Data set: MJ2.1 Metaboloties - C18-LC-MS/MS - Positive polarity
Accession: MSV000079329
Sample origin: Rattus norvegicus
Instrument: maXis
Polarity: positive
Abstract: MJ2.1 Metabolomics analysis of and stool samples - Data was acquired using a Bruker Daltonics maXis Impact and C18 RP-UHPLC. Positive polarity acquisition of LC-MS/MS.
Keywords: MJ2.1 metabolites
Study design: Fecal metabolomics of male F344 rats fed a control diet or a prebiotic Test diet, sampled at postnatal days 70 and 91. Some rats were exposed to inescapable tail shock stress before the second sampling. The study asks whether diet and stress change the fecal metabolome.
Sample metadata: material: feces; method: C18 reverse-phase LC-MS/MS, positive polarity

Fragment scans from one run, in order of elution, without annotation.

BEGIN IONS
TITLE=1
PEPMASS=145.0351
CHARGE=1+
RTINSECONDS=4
56.965 4
84.960 100
85.963 2
97.008 5
102.970 33
120.981 21
121.966 6
122.019 76
134.012 2
138.991 3
END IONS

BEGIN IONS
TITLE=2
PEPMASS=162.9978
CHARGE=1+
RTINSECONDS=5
80.945 8
84.960 39
98.956 4
102.970 15
115.970 3
116.966 51
117.966 2
120.981 8
134.012 5
138.986 4
139.982 100
140.030 18
140.982 5
END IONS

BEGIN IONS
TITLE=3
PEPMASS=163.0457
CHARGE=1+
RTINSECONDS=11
80.945 9
84.960 53
90.948 3
98.956 4
102.970 17
105.034 3
115.970 3
116.966 53
120.981 11
134.012 3
138.986 5
139.982 100
140.030 22
140.982 6
163.046 11
END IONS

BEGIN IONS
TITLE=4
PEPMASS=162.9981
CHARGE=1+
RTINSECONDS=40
56.965 4
69.070 3
80.945 13
84.960 45
98.956 4
102.970 16
105.033 5
113.036 4
116.966 51
117.980 4
120.981 12
134.012 2
139.982 100
140.030 24
140.982 4
END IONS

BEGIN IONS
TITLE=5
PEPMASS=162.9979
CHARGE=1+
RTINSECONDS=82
80.945 11
84.960 39
98.955 5
102.970 14
105.033 9
116.966 56
120.981 8
134.012 3
138.986 3
139.982 100
140.030 20
140.982 6
143.997 3
END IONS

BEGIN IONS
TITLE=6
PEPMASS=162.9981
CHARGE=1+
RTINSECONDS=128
80.945 11
84.960 36
98.955 4
102.970 13
105.033 5
115.970 3
116.966 53
117.966 3
120.981 8
134.013 3
138.985 3
139.982 100
140.030 28
140.981 5
END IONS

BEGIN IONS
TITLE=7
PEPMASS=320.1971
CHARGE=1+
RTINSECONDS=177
70.065 31
72.081 11
84.081 37
85.115 7
86.096 66
108.081 13
110.072 11
120.081 17
123.080 9
126.092 11
129.103 8
136.062 18
148.062 14
159.910 8
160.095 15
166.086 11
168.102 19
180.102 12
196.096 19
204.125 78
211.075 96
243.149 49
257.080 77
274.133 11
276.158 14
303.171 100
END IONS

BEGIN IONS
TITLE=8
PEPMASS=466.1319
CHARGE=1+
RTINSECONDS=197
72.081 2
86.097 4
200.059 3
236.059 9
254.070 44
256.086 2
272.080 5
343.133 32
361.144 100
362.147 7
379.154 42
380.158 3
384.160 3
443.118 4
END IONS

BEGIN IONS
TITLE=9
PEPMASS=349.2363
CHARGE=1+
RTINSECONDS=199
81.070 19
84.081 11
86.096 19
93.070 20
95.085 25
105.070 24
107.086 31
109.101 21
119.086 20
121.101 21
131.086 21
133.101 21
135.117 11
145.101 11
147.117 48
157.101 11
159.117 11
163.112 11
173.133 11
225.164 36
243.174 54
285.184 24
289.180 100
295.205 20
313.216 23
331.190 29
331.226 36
349.240 58
END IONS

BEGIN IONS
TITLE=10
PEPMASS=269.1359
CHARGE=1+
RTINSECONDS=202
56.965 7
69.070 6
81.070 9
84.081 18
95.086 9
105.070 7
145.101 6
147.080 5
151.113 6
163.111 6
195.050 6
205.158 6
233.154 18
251.128 6
269.135 100
END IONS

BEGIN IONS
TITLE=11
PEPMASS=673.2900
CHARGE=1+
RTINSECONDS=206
70.065 2
180.102 2
271.145 3
285.159 5
343.165 36
344.173 100
345.177 7
469.257 7
548.207 9
673.291 33
END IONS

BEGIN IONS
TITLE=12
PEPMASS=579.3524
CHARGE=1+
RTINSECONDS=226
70.065 5
84.081 3
86.097 5
89.059 4
95.086 4
109.101 3
120.082 3
140.068 3
265.003 3
342.752 3
347.203 3
448.342 3
476.330 3
561.336 6
579.354 100
END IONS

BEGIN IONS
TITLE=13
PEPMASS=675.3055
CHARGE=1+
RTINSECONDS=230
83.085 2
86.097 3
89.060 2
126.091 4
150.056 2
164.071 3
180.102 4
301.155 3
302.160 2
303.171 4
331.164 3
343.165 100
344.172 27
359.159 23
386.070 2
409.431 2
468.248 42
469.253 3
484.242 15
550.221 18
593.336 24
END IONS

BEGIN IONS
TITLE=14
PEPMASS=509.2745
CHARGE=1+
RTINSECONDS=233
81.070 2
109.101 3
126.091 3
144.081 32
168.102 14
171.092 2
180.102 100
181.105 4
217.098 11
293.186 8
305.185 8
509.269 2
END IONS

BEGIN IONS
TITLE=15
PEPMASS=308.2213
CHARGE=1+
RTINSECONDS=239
56.965 4
69.070 4
81.070 6
83.086 3
93.070 3
95.085 3
109.101 9
119.085 4
126.092 4
133.101 3
149.133 3
166.087 4
258.138 3
267.144 4
289.228 6
290.210 32
297.134 2
308.219 100
END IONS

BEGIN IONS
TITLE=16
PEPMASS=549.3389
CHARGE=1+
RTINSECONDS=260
89.060 7
133.086 2
140.068 2
299.174 39
300.182 100
301.185 7
424.258 9
425.268 19
426.274 2
463.237 6
481.250 2
499.257 5
531.355 6
END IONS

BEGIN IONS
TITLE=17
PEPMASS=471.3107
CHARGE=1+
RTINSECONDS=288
69.070 6
81.070 18
93.070 13
95.086 16
105.070 13
107.085 13
109.101 32
119.085 14
121.101 17
123.117 5
131.085 5
133.101 6
135.116 6
140.068 8
145.101 16
147.117 7
149.096 9
149.133 5
159.116 18
161.132 7
169.101 5
173.132 6
381.316 7
382.315 6
399.326 17
400.330 7
453.299 35
471.316 100
END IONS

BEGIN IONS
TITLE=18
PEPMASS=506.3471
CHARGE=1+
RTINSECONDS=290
81.034 19
81.070 19
93.070 9
95.086 9
99.044 18
107.086 19
109.101 20
116.070 31
117.055 50
119.085 9
121.101 16
123.117 8
133.101 8
135.117 10
145.101 7
149.096 8
159.117 15
161.132 7
173.132 7
185.132 7
355.263 16
372.289 50
453.299 9
471.309 37
487.345 8
488.338 100
489.338 7
506.353 73
END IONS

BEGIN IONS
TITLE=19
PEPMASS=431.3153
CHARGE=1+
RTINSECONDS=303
69.070 13
81.070 24
93.070 22
95.086 35
105.070 14
107.085 32
109.101 39
111.080 17
119.085 19
121.101 22
133.101 20
135.117 15
145.101 29
147.117 29
149.132 17
157.088 12
157.101 21
159.117 26
161.133 23
173.132 16
175.111 15
187.149 14
199.148 15
213.164 17
377.285 14
395.294 62
413.306 100
414.308 14
END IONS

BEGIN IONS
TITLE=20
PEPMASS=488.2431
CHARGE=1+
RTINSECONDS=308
81.070 4
95.085 4
109.101 2
145.101 2
165.052 7
395.167 5
409.184 10
410.187 4
411.198 43
412.202 4
413.178 3
428.202 5
429.209 62
430.210 8
447.219 100
448.222 12
452.223 2
465.230 7
469.288 2
470.327 10
END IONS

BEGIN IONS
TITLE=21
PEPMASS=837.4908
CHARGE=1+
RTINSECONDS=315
105.070 2
133.101 2
145.101 2
147.117 4
159.117 10
160.122 2
161.133 4
185.134 2
213.164 3
337.255 3
355.263 31
356.266 7
373.274 37
374.279 3
407.167 4
409.181 11
411.198 34
412.202 3
413.263 2
427.193 33
428.199 7
429.209 17
445.203 100
446.207 26
463.213 10
748.391 2
801.476 2
837.489 17
END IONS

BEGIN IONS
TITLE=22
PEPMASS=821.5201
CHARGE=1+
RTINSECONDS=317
297.183 2
413.265 3
429.232 20
430.238 3
447.242 100
448.245 27
449.254 3
468.859 2
470.251 2
472.040 2
771.854 2
821.508 4
END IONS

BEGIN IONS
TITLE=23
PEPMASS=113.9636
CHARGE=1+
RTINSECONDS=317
60.958 5
62.024 2
70.029 6
71.029 100
72.937 47
80.034 38
90.001 8
90.020 5
90.948 46
91.001 9
96.008 4
99.006 7
100.006 4
100.024 4
108.958 14
113.964 7
END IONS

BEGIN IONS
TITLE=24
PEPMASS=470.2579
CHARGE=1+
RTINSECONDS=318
93.070 2
95.086 3
107.085 3
109.101 3
145.101 3
153.091 2
159.117 2
254.202 3
291.194 5
381.279 2
389.306 2
399.287 8
429.232 27
447.242 100
448.246 12
452.287 2
453.298 3
465.252 3
END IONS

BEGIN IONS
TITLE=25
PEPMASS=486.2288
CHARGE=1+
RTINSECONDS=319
81.070 2
107.085 2
159.117 2
192.102 4
204.101 5
387.164 4
409.182 9
411.160 2
427.193 14
444.199 3
445.203 100
446.207 14
450.300 2
463.214 29
464.217 4
467.320 3
468.311 18
END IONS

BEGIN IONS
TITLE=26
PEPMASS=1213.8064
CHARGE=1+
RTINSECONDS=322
339.334 2
429.230 32
430.234 8
431.244 2
435.250 3
447.241 100
448.245 22
449.245 4
465.253 88
466.254 15
819.502 8
820.508 17
821.522 51
822.521 9
END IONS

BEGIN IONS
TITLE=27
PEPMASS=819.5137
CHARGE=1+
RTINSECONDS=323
429.239 100
430.243 11
447.242 24
448.245 3
465.252 15
624.373 8
624.873 7
819.510 13
END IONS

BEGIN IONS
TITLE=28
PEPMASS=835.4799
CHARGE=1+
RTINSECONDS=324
285.185 3
343.135 3
353.157 2
355.172 14
359.130 6
371.168 14
373.183 4
373.274 3
377.142 7
383.200 2
385.147 7
387.162 11
409.184 11
415.194 10
427.191 19
444.200 2
445.204 100
446.206 9
463.214 28
468.219 3
485.424 2
835.479 65
END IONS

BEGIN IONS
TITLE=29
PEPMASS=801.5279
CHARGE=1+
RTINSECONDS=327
411.250 100
412.253 37
413.266 94
414.269 8
END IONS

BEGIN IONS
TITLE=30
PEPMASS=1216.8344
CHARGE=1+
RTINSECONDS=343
395.225 2
413.236 20
414.239 5
431.247 40
432.251 9
435.248 4
447.241 5
448.245 7
449.257 100
450.260 28
467.268 17
468.271 7
823.542 22
824.545 22
END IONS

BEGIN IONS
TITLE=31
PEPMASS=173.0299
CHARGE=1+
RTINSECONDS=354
99.003 10
122.019 52
132.003 12
148.977 7
149.940 12
150.014 100
END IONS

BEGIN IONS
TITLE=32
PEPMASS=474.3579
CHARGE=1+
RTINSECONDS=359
50.049 3
71.049 3
75.090 3
81.070 6
84.081 6
95.086 5
105.070 6
107.085 4
109.101 6
119.085 9
123.116 4
124.145 3
133.102 4
135.116 4
149.096 9
159.117 5
161.132 5
165.091 7
203.180 4
223.261 4
266.324 5
276.832 4
343.005 4
371.279 6
456.347 100
457.349 18
474.364 96
END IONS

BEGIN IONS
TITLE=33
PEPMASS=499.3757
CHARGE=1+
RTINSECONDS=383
81.070 1
86.072 1
191.105 6
249.127 1
288.010 2
329.244 3
331.260 7
347.256 3
365.023 1
415.320 3
481.385 13
499.383 100
END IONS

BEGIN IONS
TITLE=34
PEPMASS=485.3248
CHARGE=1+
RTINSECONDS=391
59.066 10
71.086 11
120.981 12
293.135 12
313.273 100
405.883 12
467.324 84
END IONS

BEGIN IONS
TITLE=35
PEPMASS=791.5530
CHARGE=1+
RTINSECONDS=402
79.932 5
91.969 6
260.237 5
283.158 11
301.168 10
324.929 6
327.653 6
415.209 8
415.257 12
433.217 30
433.272 92
434.268 7
451.275 100
452.268 8
634.337 6
673.757 6
714.667 6
791.550 9
END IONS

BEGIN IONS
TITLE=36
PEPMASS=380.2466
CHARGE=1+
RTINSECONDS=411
321.210 31
339.221 100
340.224 8
357.231 55
358.236 5
375.241 9
END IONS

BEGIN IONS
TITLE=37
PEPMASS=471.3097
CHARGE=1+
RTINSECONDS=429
78.101 4
81.070 31
89.060 5
93.070 16
95.085 19
97.065 4
107.085 15
109.101 6
121.101 24
127.039 8
133.101 6
135.117 5
147.117 18
149.132 7
159.117 5
161.132 7
163.148 5
175.149 5
238.298 4
296.865 5
321.257 8
357.280 5
437.233 4
453.300 16
471.304 100
END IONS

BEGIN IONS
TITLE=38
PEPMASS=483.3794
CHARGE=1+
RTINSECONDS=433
130.090 1
137.097 1
193.120 17
210.783 2
283.998 2
289.908 2
302.822 2
302.865 1
313.250 10
331.260 17
441.333 12
442.339 8
469.859 2
476.212 2
483.382 100
END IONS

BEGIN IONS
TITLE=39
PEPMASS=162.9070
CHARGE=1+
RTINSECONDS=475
105.034 100
113.964 26
116.971 19
122.071 32
123.080 16
154.100 15
END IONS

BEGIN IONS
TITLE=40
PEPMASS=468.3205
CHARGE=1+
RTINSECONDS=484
84.034 1
108.088 1
113.969 1
172.049 6
300.214 1
319.260 14
451.016 1
468.321 100
END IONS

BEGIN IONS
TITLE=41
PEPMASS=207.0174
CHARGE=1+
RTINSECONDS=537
83.061 2
113.964 4
115.964 100
116.972 7
124.087 7
133.975 52
148.087 8
156.990 8
165.114 18
165.991 7
166.098 6
184.001 16
190.097 4
END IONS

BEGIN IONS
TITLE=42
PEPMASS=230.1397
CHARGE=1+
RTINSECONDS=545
58.066 5
118.949 8
120.965 8
121.973 50
144.989 5
148.087 31
165.962 42
184.889 55
188.979 5
230.141 100
END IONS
